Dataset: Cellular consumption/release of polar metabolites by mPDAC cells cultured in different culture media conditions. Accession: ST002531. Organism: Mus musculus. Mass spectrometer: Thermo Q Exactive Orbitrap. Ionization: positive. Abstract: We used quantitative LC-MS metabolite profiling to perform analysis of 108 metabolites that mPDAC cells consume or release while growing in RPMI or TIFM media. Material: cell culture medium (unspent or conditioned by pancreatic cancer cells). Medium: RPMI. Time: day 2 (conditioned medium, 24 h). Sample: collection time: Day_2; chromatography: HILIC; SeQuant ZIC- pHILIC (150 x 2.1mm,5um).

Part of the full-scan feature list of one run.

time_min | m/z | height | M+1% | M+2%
9.42 | 150.387 | 1.5e5 | - | -
9.42 | 136.106 | 1.4e5 | - | -
9.42 | 264.962 | 1.4e5 | - | -
9.42 | 98.822 | 1.3e5 | - | -
9.42 | 102.385 | 1.2e5 | - | -
9.42 | 82.284 | 9.3e4 | - | -
9.44 | 82.053 | 6.2e5 | - | -
9.44 | 181.100 | 3.3e5 | - | -
9.44 | 86.066 | 2.2e5 | - | -
9.44 | 865.305 | 2.0e5 | - | -
9.44 | 213.094 | 1.8e5 | - | -
9.44 | 92.482 | 1.5e5 | - | -
9.44 | 74.212 | 1.5e5 | - | -
9.44 | 98.783 | 1.1e5 | - | -
9.46 | 156.091 | 3.8e5 | - | -
9.46 | 300.169 | 3.6e5 | - | -
9.46 | 323.154 | 3.0e5 | - | -
9.46 | 424.008 | 2.2e5 | - | -
9.46 | 85.176 | 1.4e5 | - | -
9.46 | 90.042 | 1.1e5 | - | -
9.48 | 320.167 | 5.1e5 | - | -
9.48 | 159.524 | 4.6e5 | - | -
9.48 | 282.065 | 4.4e5 | - | -
9.48 | 344.115 | 4.2e5 | - | -
9.48 | 242.144 | 2.9e5 | - | -
9.48 | 267.135 | 2.0e5 | - | -
9.48 | 215.095 | 1.8e5 | - | -
9.48 | 85.201 | 1.5e5 | - | -
9.48 | 87.603 | 1.3e5 | - | -
9.48 | 111.056 | 1.1e5 | - | -
9.48 | 75.486 | 1.1e5 | - | -
9.48 | 74.200 | 9.9e4 | - | -
9.48 | 75.805 | 9.6e4 | - | -
9.50 | 292.134 | 3.3e5 | - | -
9.50 | 553.893 | 2.7e5 | - | -
9.50 | 113.198 | 2.6e5 | - | -
9.50 | 261.122 | 2.6e5 | - | -
9.50 | 271.410 | 2.1e5 | - | -
9.50 | 199.181 | 2.0e5 | - | -
9.50 | 586.854 | 1.8e5 | - | -
